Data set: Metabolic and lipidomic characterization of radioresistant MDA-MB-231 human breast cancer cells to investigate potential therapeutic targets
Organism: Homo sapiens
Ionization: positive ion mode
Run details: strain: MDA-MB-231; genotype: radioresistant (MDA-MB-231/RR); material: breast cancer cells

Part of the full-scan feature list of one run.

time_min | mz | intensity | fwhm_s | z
0.69 | 598.5 | 1.7e4 | 4 | -
0.70 | 721.3 | 3.5e4 | 2 | -
0.70 | 772.6 | 2.4e4 | 4 | -
0.70 | 576.1 | 2.4e4 | 3 | -
0.70 | 824.5 | 2.3e4 | 8 | -
0.70 | 641.5 | 2.0e4 | 4 | -
0.70 | 750.3 | 2.0e4 | 6 | -
0.70 | 1033.2 | 1.9e4 | 8 | -
0.70 | 1042.5 | 1.9e4 | 3 | -
0.70 | 1057.4 | 1.8e4 | 1 | -
0.70 | 705.2 | 1.8e4 | 2 | -
0.70 | 584.4 | 1.8e4 | 4 | -
0.70 | 747.0 | 1.7e4 | 2 | -
0.70 | 794.8 | 2.2e4 | 1 | -
0.70 | 812.4 | 2.1e4 | 4 | -
0.70 | 735.0 | 2.0e4 | 1 | -
0.70 | 686.4 | 2.0e4 | 1 | -
0.70 | 830.8 | 1.9e4 | 2 | -
0.70 | 719.7 | 1.7e4 | 1 | -
0.70 | 1014.0 | 3.4e4 | 8 | -
0.70 | 808.7 | 3.1e4 | 2 | -
0.70 | 833.0 | 3.1e4 | 10 | -
0.70 | 537.2 | 2.2e4 | 4 | -
0.70 | 783.7 | 2.2e4 | 3 | -
0.70 | 618.8 | 2.1e4 | 1 | -
0.70 | 1008.7 | 1.8e4 | 1 | -
0.70 | 769.2 | 1.7e4 | 1 | -
0.70 | 614.2 | 1.6e4 | 1 | -
0.70 | 632.0 | 1.6e4 | 1 | -
0.70 | 805.3 | 3.2e4 | 1 | -
0.70 | 680.1 | 2.4e4 | 6 | -
0.70 | 590.8 | 2.3e4 | 12 | -
0.70 | 640.9 | 2.1e4 | 10 | -
0.70 | 772.6 | 2.0e4 | 9 | -
0.70 | 622.4 | 2.0e4 | 6 | -
0.70 | 598.5 | 2.0e4 | 1 | -
0.70 | 830.1 | 1.9e4 | 4 | -
0.70 | 606.3 | 1.8e4 | 4 | -
0.70 | 749.2 | 1.7e4 | 4 | -
0.70 | 1041.3 | 1.7e4 | 2 | -
0.71 | 608.5 | 3.4e4 | 3 | -
0.71 | 626.9 | 2.9e4 | 4 | -
0.71 | 774.9 | 2.9e4 | 14 | -
0.71 | 625.8 | 2.7e4 | 4 | -
0.71 | 824.8 | 2.6e4 | 9 | 1
0.71 | 1037.2 | 2.2e4 | 5 | -
0.71 | 793.2 | 1.9e4 | 9 | -
0.71 | 770.4 | 1.9e4 | 11 | -
0.71 | 903.9 | 1.8e4 | 1 | -
0.71 | 758.0 | 2.7e4 | 3 | -
0.71 | 1007.6 | 1.9e4 | 1 | -
0.71 | 721.4 | 3.0e4 | 4 | -
0.71 | 746.4 | 3.0e4 | 2 | -
0.71 | 824.0 | 2.3e4 | 4 | -
0.71 | 639.8 | 2.0e4 | 6 | -
0.71 | 823.8 | 2.0e4 | 5 | -
0.71 | 523.1 | 1.8e4 | 8 | -
0.71 | 1041.0 | 1.7e4 | 1 | -
0.71 | 607.2 | 3.2e4 | 9 | -
0.71 | 766.3 | 2.4e4 | 15 | -
0.71 | 768.6 | 2.3e4 | 4 | -
0.71 | 561.2 | 2.1e4 | 2 | -
0.71 | 793.5 | 2.1e4 | 5 | -
0.71 | 719.8 | 2.0e4 | 1 | -
0.71 | 730.3 | 2.0e4 | 4 | -
0.71 | 615.3 | 2.0e4 | 1 | -
0.71 | 795.2 | 1.9e4 | 4 | -
0.71 | 595.8 | 3.1e4 | 4 | -
0.71 | 791.2 | 2.0e4 | 6 | -
0.71 | 1040.6 | 1.7e4 | 3 | -
0.72 | 792.2 | 2.4e4 | 6 | -
0.72 | 640.9 | 2.4e4 | 12 | -
0.72 | 627.5 | 2.4e4 | 6 | -
0.72 | 812.0 | 2.4e4 | 19 | 1
0.72 | 684.1 | 2.2e4 | 4 | -
0.72 | 597.1 | 2.1e4 | 4 | -
0.72 | 687.7 | 2.0e4 | 6 | -
0.72 | 794.2 | 1.8e4 | 1 | -
0.72 | 762.9 | 1.8e4 | 1 | 1
0.72 | 611.8 | 2.7e4 | 1 | -
0.72 | 814.4 | 2.7e4 | 4 | -
0.72 | 732.1 | 2.6e4 | 2 | -
0.72 | 721.6 | 2.4e4 | 1 | -
0.72 | 776.5 | 2.4e4 | 9 | -
0.72 | 747.4 | 2.2e4 | 12 | -
0.72 | 671.2 | 2.1e4 | 2 | -
0.72 | 627.0 | 3.3e4 | 5 | -
0.72 | 594.0 | 3.1e4 | 2 | -
0.72 | 896.5 | 2.9e4 | 1 | -
0.72 | 624.6 | 2.5e4 | 2 | -
0.72 | 606.9 | 2.4e4 | 1 | -
0.72 | 829.6 | 2.3e4 | 4 | -
0.72 | 822.4 | 2.3e4 | 6 | -
0.72 | 1044.4 | 2.2e4 | 2 | 1
0.72 | 749.4 | 1.7e4 | 2 | -
0.72 | 1029.9 | 1.7e4 | 1 | -
0.72 | 599.0 | 1.7e4 | 3 | -
0.72 | 764.3 | 1.6e4 | 2 | -
0.72 | 830.9 | 2.7e4 | 3 | -
0.72 | 563.7 | 2.7e4 | 2 | -
